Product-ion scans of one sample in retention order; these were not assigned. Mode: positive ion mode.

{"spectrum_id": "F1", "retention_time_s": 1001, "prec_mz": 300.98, "peaks": [[159.05,100],[172.00,72],[301.07,34],[300.98,27],[172.99,15],[120.29,8],[177.94,6],[145.12,6],[173.99,6],[160.05,5],[68.69,5],[244.82,5],[184.94,5],[130.24,5]]}

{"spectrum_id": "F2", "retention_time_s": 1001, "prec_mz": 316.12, "peaks": [[316.12,100],[159.05,49],[185.95,21],[130.23,19],[158.05,18],[172.00,15],[144.12,6],[120.29,6],[162.02,5],[145.12,4],[160.05,4],[186.95,3],[213.90,3],[172.99,3]]}

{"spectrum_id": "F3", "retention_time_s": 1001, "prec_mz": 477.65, "peaks": [[434.06,100],[435.08,19],[313.15,17],[121.20,13],[477.66,12],[194.83,12],[146.06,9],[415.85,8],[416.86,6],[57.84,6]]}

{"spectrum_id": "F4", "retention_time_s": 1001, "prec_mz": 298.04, "peaks": [[159.05,100],[183.94,100],[171.99,76],[298.04,76],[184.95,72],[130.23,45],[182.94,39],[167.02,38],[154.08,31],[156.08,29],[185.95,26],[168.02,19],[144.12,19],[158.05,17]]}

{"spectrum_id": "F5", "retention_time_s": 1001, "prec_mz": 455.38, "peaks": [[313.16,100],[62.79,24],[314.16,20],[282.06,15],[155.02,15],[57.84,11],[215.83,10],[142.11,6],[71.74,6],[172.94,6],[238.98,4]]}

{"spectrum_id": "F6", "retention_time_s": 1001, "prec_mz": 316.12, "peaks": [[316.12,100],[159.05,51],[171.99,26],[185.95,22],[158.05,17],[130.23,12],[160.05,6],[68.69,5],[120.29,4],[144.12,4],[162.02,4],[145.12,3],[186.95,2]]}

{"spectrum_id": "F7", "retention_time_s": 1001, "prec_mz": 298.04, "peaks": [[183.94,100],[298.04,91],[184.95,71],[172.00,64],[159.05,58],[130.23,52],[167.02,39],[182.94,28],[154.08,28],[185.95,25],[129.25,23],[156.08,19],[173.00,19],[158.05,18]]}

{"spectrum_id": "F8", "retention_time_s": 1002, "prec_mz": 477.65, "peaks": [[434.06,100],[435.08,34],[415.85,15],[313.16,14],[477.65,12],[194.83,10],[146.06,8],[121.20,6]]}

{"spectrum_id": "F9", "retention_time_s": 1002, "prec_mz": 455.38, "peaks": [[313.16,100],[62.79,40],[155.02,18],[314.16,18],[282.06,14],[215.84,11],[238.98,7],[57.84,6],[197.87,6],[172.94,5],[142.11,4]]}

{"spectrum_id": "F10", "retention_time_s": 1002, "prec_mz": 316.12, "peaks": [[316.12,100],[159.05,45],[158.05,22],[171.99,19],[185.95,14],[130.23,14],[162.02,11],[116.32,5],[144.12,5],[186.95,5],[160.05,5],[187.92,3],[143.15,3],[71.74,3]]}

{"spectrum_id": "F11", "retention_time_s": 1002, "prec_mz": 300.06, "peaks": [[300.06,100],[159.05,64],[171.99,47],[130.23,9],[160.05,7],[185.95,6],[172.99,5],[183.94,4],[184.94,4],[158.05,4],[120.29,3]]}

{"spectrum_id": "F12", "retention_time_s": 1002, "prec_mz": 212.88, "peaks": [[212.88,100],[170.01,42],[169.01,29],[144.15,26],[171.01,14],[197.90,12],[70.73,11],[98.48,11],[158.91,10],[212.93,9],[142.15,8],[113.38,8],[89.49,7],[193.95,7]]}

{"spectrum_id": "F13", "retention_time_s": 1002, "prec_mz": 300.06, "peaks": [[300.06,100],[171.99,34],[159.05,30],[130.23,8],[160.05,5],[185.95,4],[158.05,3],[184.94,3],[172.99,3],[183.94,2],[144.12,2]]}

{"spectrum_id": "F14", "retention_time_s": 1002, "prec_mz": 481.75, "peaks": [[339.30,100],[55.84,28],[340.31,26],[69.74,22],[95.53,13],[109.43,12],[81.64,12],[111.43,10],[97.53,9],[107.43,7],[57.81,7],[265.00,7],[67.74,6],[135.25,6]]}

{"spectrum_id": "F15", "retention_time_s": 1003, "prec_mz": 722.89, "peaks": [[578.56,100],[579.58,39],[69.74,22],[81.64,20],[83.63,15],[67.74,15],[580.61,11],[55.84,10],[97.53,9],[93.53,8],[137.25,7],[82.63,5],[236.97,5],[109.43,5]]}

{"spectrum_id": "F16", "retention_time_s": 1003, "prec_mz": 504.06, "peaks": [[163.97,100],[460.40,50],[121.20,30],[340.31,23],[339.30,20],[111.43,15],[57.81,13],[69.74,13],[129.13,12],[300.98,12],[361.43,12],[194.83,11],[461.41,10],[181.89,9]]}

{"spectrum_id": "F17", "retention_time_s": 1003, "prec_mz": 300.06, "peaks": [[300.06,100],[159.05,30],[171.99,28],[130.23,5],[160.05,4],[172.99,3],[158.05,3],[185.95,3],[184.94,2],[183.94,1],[120.29,1]]}

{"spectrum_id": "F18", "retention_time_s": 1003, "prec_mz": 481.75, "peaks": [[339.30,100],[340.31,22],[55.84,19],[57.81,13],[81.63,11],[95.53,10],[83.63,10],[67.74,8],[69.74,8],[123.33,7],[93.53,6],[265.01,6],[111.43,4]]}

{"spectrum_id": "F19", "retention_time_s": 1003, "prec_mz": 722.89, "peaks": [[578.56,100],[579.58,37],[69.74,21],[55.84,16],[57.84,9],[95.53,9],[580.61,9],[97.53,9],[81.64,8],[121.33,7],[93.53,7],[98.48,6],[109.43,5],[135.25,5]]}

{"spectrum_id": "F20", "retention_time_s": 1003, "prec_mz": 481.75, "peaks": [[339.30,100],[340.31,20],[83.63,13],[55.84,11],[135.25,8],[215.84,7],[69.74,6],[308.16,6],[81.64,6],[57.84,6],[265.01,5],[95.53,4],[111.43,4]]}

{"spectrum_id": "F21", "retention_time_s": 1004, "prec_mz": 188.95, "peaks": [[188.95,100],[118.32,29],[171.02,24],[116.32,12],[142.15,11],[117.32,8],[77.64,7],[115.32,7],[105.41,7],[91.53,7],[132.12,6],[144.15,6],[116.33,6],[171.04,5]]}

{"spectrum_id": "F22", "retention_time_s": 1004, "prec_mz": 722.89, "peaks": [[578.56,100],[579.58,49],[95.53,36],[69.74,32],[83.63,21],[580.60,20],[81.64,15],[265.00,14],[97.53,12],[121.34,10],[57.84,9],[123.33,9],[82.63,9],[55.84,8]]}

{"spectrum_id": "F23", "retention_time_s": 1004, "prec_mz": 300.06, "peaks": [[300.06,100],[159.05,31],[171.99,24],[130.23,6],[172.99,3],[160.05,3],[158.05,2],[185.95,2],[120.29,2],[145.12,1]]}

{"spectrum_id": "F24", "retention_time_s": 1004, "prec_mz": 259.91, "peaks": [[259.91,100],[146.12,24],[137.05,16],[174.97,10],[119.17,9],[147.12,7],[63.71,7],[57.84,6],[173.03,6],[123.14,6],[155.98,5],[128.23,4],[132.23,3],[175.50,3]]}

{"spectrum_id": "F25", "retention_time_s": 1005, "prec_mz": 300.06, "peaks": [[300.06,100],[159.05,32],[171.99,28],[130.23,6],[172.99,3],[160.05,3],[158.05,3],[185.95,2],[300.08,2],[120.29,2],[145.12,1]]}

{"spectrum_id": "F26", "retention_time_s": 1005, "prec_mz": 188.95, "peaks": [[188.95,100],[171.01,60],[118.32,30],[143.15,18],[115.34,14],[91.53,13],[169.01,13],[131.23,9],[105.40,8],[57.81,7],[89.53,6],[168.00,6],[117.32,6],[63.75,6]]}

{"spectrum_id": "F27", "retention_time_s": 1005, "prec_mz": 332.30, "peaks": [[91.53,100],[240.01,40],[332.31,25],[58.83,17],[92.53,11],[59.83,6],[201.86,6],[124.29,5],[155.11,4],[127.27,4]]}

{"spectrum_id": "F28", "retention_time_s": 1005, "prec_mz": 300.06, "peaks": [[300.06,100],[159.05,31],[171.99,30],[130.23,6],[160.05,3],[172.99,3],[185.95,3],[158.05,2],[300.08,2],[144.12,2],[120.29,2]]}

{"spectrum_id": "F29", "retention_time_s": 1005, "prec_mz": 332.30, "peaks": [[91.53,100],[332.30,46],[240.01,20],[58.83,14],[92.53,13],[241.02,7],[95.53,6],[89.55,4]]}

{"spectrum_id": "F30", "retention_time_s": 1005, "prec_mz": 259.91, "peaks": [[259.91,100],[146.12,56],[187.92,15],[147.12,14],[130.23,8],[137.06,8],[201.89,8],[108.38,8],[131.23,8],[176.96,8],[89.56,7],[174.97,7],[82.63,7],[175.94,6]]}

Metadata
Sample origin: Pseudomonas aeruginosa
Acquired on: timsTOF Pro
This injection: extract: methanol; medium: LB medium; time: grown to OD600 about 2; method: reversed-phase C18 LC-MS, ESI positive, timsTOF Pro; material: bacterial cell pellet; strain: isolate MHH16050
Study: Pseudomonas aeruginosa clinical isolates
